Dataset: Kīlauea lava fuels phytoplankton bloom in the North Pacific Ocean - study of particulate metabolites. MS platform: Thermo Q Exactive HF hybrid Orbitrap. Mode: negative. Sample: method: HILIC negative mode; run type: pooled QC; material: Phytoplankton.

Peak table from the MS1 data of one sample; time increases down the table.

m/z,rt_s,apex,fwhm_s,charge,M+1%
171.0669,1237,1.2e5,7,-,-
60.9745,1237,1.1e5,6,-,-
118.0401,1237,1.1e5,21,-,-
213.0736,1238,2.3e5,10,-,-
60.9474,1238,1.9e5,51,-,-
130.0401,1238,1.2e5,12,-,-
138.9134,1238,7.8e4,12,-,-
61.0097,1239,1.3e5,13,-,-
121.0509,1239,1.2e5,20,-,-
228.0699,1239,1.1e5,27,-,-
283.6295,1241,7.8e4,25,-,-
148.1123,1241,5.7e4,14,-,-
89.0232,1241,6.9e4,12,-,-
560.8761,1242,1.0e5,52,-,-
214.8323,1242,8.1e4,9,-,-
227.6916,1243,1.1e5,22,-,-
138.0187,1243,7.4e4,15,-,-
61.0270,1244,2.0e5,29,-,-
140.9646,1244,1.0e5,72,-,-
125.8990,1246,2.3e5,56,-,-
164.9387,1246,1.6e5,105,-,-
127.8963,1246,9.9e4,58,-,-
60.9566,1247,2.2e5,21,-,-
129.0911,1248,1.0e5,8,-,-
348.8698,1251,2.2e5,45,-,-
95.0239,1252,1.7e5,11,-,-
60.9736,1252,1.0e5,8,-,-
139.9371,1252,7.0e4,7,-,-
249.9704,1252,1.3e5,37,-,-
305.8968,1252,8.0e4,6,-,-
131.0353,1253,2.9e5,6,-,-
121.0509,1253,2.5e5,15,-,-
163.0617,1253,2.4e5,6,-,-
122.0349,1253,2.4e5,8,-,-
134.0350,1253,2.3e5,6,-,-
214.0803,1253,2.3e5,39,-,-
136.0507,1253,2.0e5,7,-,-
150.0664,1253,1.6e5,17,-,-
93.0083,1253,1.4e5,8,-,-
124.0506,1253,1.4e5,14,-,-
121.0396,1253,1.3e5,6,-,-
171.0668,1253,1.3e5,17,-,-
149.0461,1253,1.1e5,9,-,-
138.0664,1253,1.1e5,10,-,-
166.9516,1253,7.9e4,6,-,-
60.9668,1254,1.8e5,19,-,-
157.0511,1254,1.4e5,13,-,-
134.9596,1254,8.8e4,41,-,-
194.9054,1254,8.3e4,11,-,-
61.0271,1255,2.0e5,16,-,-
270.0659,1255,1.1e5,47,-,-
162.9760,1257,1.1e5,64,-,-
76.9968,1258,7.6e4,7,-,-
237.1246,1258,5.9e4,9,-,-
213.0737,1259,2.6e5,12,-,-
222.9297,1260,1.5e5,74,-,-
227.6962,1260,1.1e5,18,-,-
61.0038,1260,9.7e4,7,-,-
61.0169,1261,2.5e5,26,-,-
161.9793,1261,1.1e5,113,-,-
81.0446,1262,2.5e5,8,-,-
123.0553,1262,1.8e5,17,-,-
108.0192,1262,1.8e5,6,-,-
86.0236,1262,1.7e5,6,-,-
110.0349,1262,1.6e5,6,-,-
111.0189,1262,1.2e5,4,-,-
187.0620,1262,9.2e4,8,-,-
74.0236,1262,8.2e4,6,-,-
171.1383,1263,8.8e4,18,-,-
228.0700,1264,7.7e4,8,-,-
265.9441,1267,6.5e4,7,-,-
95.0239,1269,1.3e5,6,-,-
250.9228,1269,8.5e4,17,-,-
214.8328,1269,6.5e4,7,-,-
94.9631,1270,1.7e5,56,-,-
311.8976,1271,1.1e5,18,-,-
312.8976,1271,6.8e4,6,-,-
122.0349,1271,6.7e4,6,-,-
363.8707,1272,1.1e5,8,-,-
226.8750,1272,6.4e4,6,-,-
186.9326,1274,8.8e4,10,-,-
155.9995,1275,1.5e5,42,-,-
60.9742,1275,1.5e5,7,-,-
96.9763,1275,6.0e4,10,-,-
107.9330,1276,1.3e5,14,-,-
60.9567,1276,1.9e5,39,-,-
171.1383,1277,1.0e5,18,-,-
251.9212,1278,8.4e4,13,-,-
318.8865,1278,8.4e4,10,-,-
61.0272,1279,1.9e5,6,-,-
130.9826,1279,1.7e5,25,-,-
136.9476,1279,8.1e4,18,-,-
218.9696,1281,8.3e4,33,-,-
61.0359,1282,1.6e5,13,-,-
60.9787,1282,1.0e5,17,-,-
61.0029,1283,2.1e5,13,-,-
60.9665,1283,1.3e5,8,-,-
63.9995,1283,8.2e4,6,-,-
207.9530,1284,1.5e5,23,-,-
166.9517,1284,5.8e4,8,-,-
